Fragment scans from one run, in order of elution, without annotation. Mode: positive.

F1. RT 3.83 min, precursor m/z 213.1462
strong (>30%): 213.1456
medium (5-30%): 142.9855 143.9985 162.0067
weak (<5%): 125.9841 139.0519 149.0981 167.0132 171.0057 172.9644

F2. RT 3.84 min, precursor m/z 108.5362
strong (>30%): 98.5132
medium (5-30%): 83.2444 87.0037 96.0058 97.5170 98.0138 100.5083 106.5423

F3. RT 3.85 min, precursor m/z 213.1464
strong (>30%): 213.1474
medium (5-30%): 126.8778 133.9760 142.9833 144.0007 162.0113
weak (<5%): 84.9526 124.9748 125.9832 195.1381

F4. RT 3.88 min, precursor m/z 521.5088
strong (>30%): 498.4933 507.5002 507.9948
medium (5-30%): 264.9296 270.0717 275.1246 439.8303 442.4866 481.0869 498.9928

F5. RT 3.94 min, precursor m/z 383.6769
strong (>30%): 383.6759
medium (5-30%): 374.6715 375.1735
weak (<5%): 239.1035 260.1301 313.1400 354.6757 361.1726 368.6713 369.6796

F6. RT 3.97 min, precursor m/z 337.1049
strong (>30%): 337.1082
medium (5-30%): 267.0144 294.9160 312.9241
weak (<5%): 278.0977 278.9013 301.9305 308.9056 325.1192 326.9070

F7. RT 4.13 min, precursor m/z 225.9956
strong (>30%): 184.9686
medium (5-30%): 123.0631 138.9674 159.0445 166.9731 174.9833 175.0347 201.9863 207.9843 209.9938

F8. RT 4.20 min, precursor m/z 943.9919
strong (>30%): 944.0020
medium (5-30%): 326.0886 402.0569 517.3080 518.1603 594.6124 668.6656 707.7369 900.1055 941.4666

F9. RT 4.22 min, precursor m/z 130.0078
strong (>30%): 118.0095 120.0215 130.0091
medium (5-30%): 102.0119 112.9685 115.0190 115.0958 116.9896 118.9388 125.0041

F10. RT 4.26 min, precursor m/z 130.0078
strong (>30%): 97.0071 116.9883 130.0072
medium (5-30%): 120.0238

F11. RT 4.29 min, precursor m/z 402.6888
strong (>30%): 402.6897
medium (5-30%): 130.0647 339.1616 353.1555
weak (<5%): 170.0597 310.1447 324.1695 327.1298 338.1574 394.7077

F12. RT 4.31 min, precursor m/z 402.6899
strong (>30%): 402.6914
medium (5-30%): 130.0643 238.1906 282.0770 287.2036 306.9101 340.8815 370.0028 371.3763 400.0902

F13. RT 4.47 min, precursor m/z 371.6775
strong (>30%): 371.6743
medium (5-30%): 269.1224 276.8511 328.1526 341.1659 349.6667 350.1611
weak (<5%): 165.0586 308.1787 368.3141

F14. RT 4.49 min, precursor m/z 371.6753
strong (>30%): 371.6756
medium (5-30%): 91.0519 171.0660 276.1154 285.1362 302.1338 327.1599 328.1294 328.1545 349.6650

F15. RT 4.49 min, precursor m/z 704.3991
strong (>30%): 249.1204 591.3218 686.3821 704.4041
medium (5-30%): 221.1293 274.1390 332.1615 520.2653 676.4077 687.3767

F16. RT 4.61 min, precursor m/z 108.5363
strong (>30%): 87.0046 96.0115
medium (5-30%): 99.0133

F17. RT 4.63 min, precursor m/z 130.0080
strong (>30%): 78.9966 96.8803 97.0078 102.0105 125.0023 130.0069
medium (5-30%): 87.9517 88.9551 120.0236 122.0177

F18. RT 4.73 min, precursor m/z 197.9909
strong (>30%): 174.9769
medium (5-30%): 85.0277 106.9873 140.9572 170.9554 176.0131 176.9668 177.0640 194.0533 195.9049

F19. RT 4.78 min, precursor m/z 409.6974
strong (>30%): 409.6983
medium (5-30%): 345.6750 370.8853
weak (<5%): 165.0561 233.9388 310.9140 336.0508 357.8701 358.1085 406.9023

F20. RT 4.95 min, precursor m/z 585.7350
strong (>30%): 585.7330
medium (5-30%): 119.9930 159.0934 302.1013 351.3861 360.8748 502.8065 514.2283 553.2131 565.7872

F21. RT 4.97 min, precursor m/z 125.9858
strong (>30%): 84.9592
medium (5-30%): 84.9374 98.9700 102.0128 102.9686 125.9862

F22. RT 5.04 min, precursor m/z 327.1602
strong (>30%): 271.0949 327.1621
medium (5-30%): 184.0826 197.0968 217.0514 226.7618 268.0803 272.0971 285.1138 297.1096

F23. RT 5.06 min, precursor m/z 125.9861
strong (>30%): 84.9601
medium (5-30%): 102.9743 125.9825

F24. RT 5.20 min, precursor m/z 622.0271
strong (>30%): 622.0326
medium (5-30%): 86.0309 365.1425 388.9473 430.8507 484.8174 524.8047
weak (<5%): 136.0078 250.9155 341.0988

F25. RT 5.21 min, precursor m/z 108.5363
strong (>30%): 98.5128
medium (5-30%): 89.5066 89.5821 96.0093 97.5169 98.1530 98.3690 98.5689 98.6532

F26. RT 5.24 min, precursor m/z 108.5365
strong (>30%): 96.0096 98.5118
medium (5-30%): 87.0025
weak (<5%): 88.0217 100.3409

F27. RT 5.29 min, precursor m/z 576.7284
strong (>30%): 576.7292
medium (5-30%): 105.9761 130.0651 187.1011 350.1606 363.8549 427.1269 461.4778 464.8322 505.4272

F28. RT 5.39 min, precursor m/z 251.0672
strong (>30%): 251.0645
medium (5-30%): 85.0301 191.9496 194.0050 201.9436 210.0193 229.7548 232.1445 232.9378 234.9502

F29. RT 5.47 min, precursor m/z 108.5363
strong (>30%): 87.0066 98.5116
medium (5-30%): 81.0338 97.5176 105.0157 106.5224

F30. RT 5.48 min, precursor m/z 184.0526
strong (>30%): 152.0318 161.0363 170.0404
medium (5-30%): 97.9709 113.9641 128.0669 142.9891 159.9678 179.0460 181.0447

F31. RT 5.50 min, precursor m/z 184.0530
strong (>30%): 161.0365 170.0394
medium (5-30%): 84.9589 91.0570 97.9956 141.9576 152.0345 152.0898 159.9669 182.0552

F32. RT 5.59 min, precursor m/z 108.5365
strong (>30%): 87.0030 96.0071 99.0095 99.9494

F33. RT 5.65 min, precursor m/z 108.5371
strong (>30%): 82.0649 87.0039 96.0100 98.0854

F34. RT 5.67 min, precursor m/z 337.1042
strong (>30%): 337.1052
medium (5-30%): 174.0595 268.2635 290.0710 295.9103 305.9627 308.9043 315.2905 319.2763 329.0573

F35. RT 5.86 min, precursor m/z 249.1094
strong (>30%): 249.1104
medium (5-30%): 95.0096 174.9900 247.2491
weak (<5%): 164.9289 182.9374 184.9675 200.9464 225.9632 236.0474

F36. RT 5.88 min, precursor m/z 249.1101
strong (>30%): 249.1107
medium (5-30%): 123.0966 174.9789 184.9668 195.0229 207.9849 209.9527 212.9514 214.9312 245.0793

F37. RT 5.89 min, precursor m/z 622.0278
strong (>30%): 622.0339
medium (5-30%): 352.9563 389.7732 395.9726 462.7350 468.8687 510.6974 540.0187 542.0848 619.9934

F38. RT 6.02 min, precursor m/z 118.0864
strong (>30%): 118.0865
medium (5-30%): 116.0062

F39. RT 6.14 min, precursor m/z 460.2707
strong (>30%): 119.0848 415.2105 460.2724
medium (5-30%): 129.0549 133.0643 135.0788 136.0831 281.1436 416.2225 424.9619

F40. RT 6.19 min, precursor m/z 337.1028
strong (>30%): 337.1079
medium (5-30%): 275.7259 279.1908 290.8977 294.9139 296.9275 308.7461 308.9066 312.0140 320.0468

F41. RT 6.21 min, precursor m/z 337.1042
strong (>30%): 337.1002
medium (5-30%): 116.0583 294.9185 295.9103 297.8584 297.8953 313.8632 314.8889 324.1095 335.2279

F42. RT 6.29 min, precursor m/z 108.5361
strong (>30%): 98.5124
medium (5-30%): 87.0031 97.5164
weak (<5%): 96.0089

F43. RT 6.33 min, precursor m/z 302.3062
strong (>30%): 226.9561 240.2706 252.9560 266.9470 268.9155 269.9251 276.9301 278.0214 278.3285 284.0825

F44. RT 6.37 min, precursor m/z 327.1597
strong (>30%): 327.1630
medium (5-30%): 191.0563 203.0323 239.0720 243.0688 259.0993 290.8987 297.0638 297.1175 305.0105

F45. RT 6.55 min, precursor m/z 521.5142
strong (>30%): 184.0755 518.3234
medium (5-30%): 104.1080 349.8639 358.8648 498.4650 498.4953 499.5932 507.4901 519.3189

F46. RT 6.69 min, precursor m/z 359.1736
strong (>30%): 359.1711
medium (5-30%): 149.0143 156.0371 192.0452 228.0568 278.1436 337.2133 338.2136
weak (<5%): 237.0650 288.9221

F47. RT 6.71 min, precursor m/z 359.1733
strong (>30%): 359.1770
medium (5-30%): 101.0658 109.0998 156.0339 219.0136 278.1418 299.9051 326.8809 334.9170 353.1822

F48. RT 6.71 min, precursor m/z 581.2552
strong (>30%): 581.2557
medium (5-30%): 209.0783 227.1287 338.1150 355.1369 380.7943 395.1722 399.3796
weak (<5%): 169.0816 460.2637

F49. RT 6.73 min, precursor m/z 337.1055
strong (>30%): 337.1046
medium (5-30%): 240.8621 256.9418 258.1567 261.8777 278.9040 294.9207 298.9242 312.9271 313.1417

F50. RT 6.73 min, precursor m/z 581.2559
strong (>30%): 581.2559
medium (5-30%): 386.8398 395.1624 397.8230 452.8247 517.4248 520.9441 526.2210 537.1030 553.1271

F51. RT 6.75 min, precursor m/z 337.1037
strong (>30%): 337.1038
medium (5-30%): 229.0872 271.9200 291.2981 299.9094 302.8649 305.3297 314.8812 315.9365 335.1092

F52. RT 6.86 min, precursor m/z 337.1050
strong (>30%): 337.1030
medium (5-30%): 229.0825 269.9047 272.8921 285.9806 298.8972 300.9340 305.0967 308.2397 317.0172

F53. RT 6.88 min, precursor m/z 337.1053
strong (>30%): 337.1040
medium (5-30%): 277.1367 294.9245 298.9075 308.9059 309.2253 321.3839
weak (<5%): 152.9508 260.9139 318.9100

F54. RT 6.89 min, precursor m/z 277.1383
strong (>30%): 277.1377
medium (5-30%): 156.0343
weak (<5%): 79.0596 135.1212 147.0306 149.0106 213.9219 227.0214 229.9895 257.9626

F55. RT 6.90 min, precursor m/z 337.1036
strong (>30%): 337.1039
medium (5-30%): 81.9888 181.1024 210.0458 232.9222 237.8922 296.9093 308.8947 335.2210 335.2581

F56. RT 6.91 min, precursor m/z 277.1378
strong (>30%): 277.1382
medium (5-30%): 149.0105 156.0372 211.9820 234.9497
weak (<5%): 99.9849 131.0034 156.0065 211.9521 252.9607

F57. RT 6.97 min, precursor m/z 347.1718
strong (>30%): 347.1716
medium (5-30%): 77.0000 156.0368 169.1163 172.9269 225.0267 291.1274 299.9051 320.8944 329.8880

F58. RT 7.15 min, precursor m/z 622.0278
strong (>30%): 622.0291
medium (5-30%): 167.9303 268.9930 348.8630 361.1151 365.3279 453.8270 503.0264 577.2767 616.3077

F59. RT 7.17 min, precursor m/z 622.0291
strong (>30%): 622.0238
medium (5-30%): 355.2152 434.8983 438.3755 466.7249 477.8411 477.9882 528.0865 580.5231 596.1246

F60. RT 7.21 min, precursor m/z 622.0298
strong (>30%): 622.0253
medium (5-30%): 288.9352 312.9620 349.8665 369.0436 422.2674 435.3266 463.3102 553.9818 572.8942

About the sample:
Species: Citrus sinensis
MS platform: maXis 4G
Study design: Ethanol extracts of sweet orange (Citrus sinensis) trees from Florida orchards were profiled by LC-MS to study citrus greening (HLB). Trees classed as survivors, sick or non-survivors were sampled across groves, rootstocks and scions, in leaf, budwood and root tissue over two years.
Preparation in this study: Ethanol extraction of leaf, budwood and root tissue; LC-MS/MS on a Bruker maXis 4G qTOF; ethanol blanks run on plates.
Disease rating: 3.5
Material: Budwood
Extract: ethanol
Strain: Parson Brown scion
Health: Sick
Setting: orchard grove
Genotype: rootstock Sour Orange
Data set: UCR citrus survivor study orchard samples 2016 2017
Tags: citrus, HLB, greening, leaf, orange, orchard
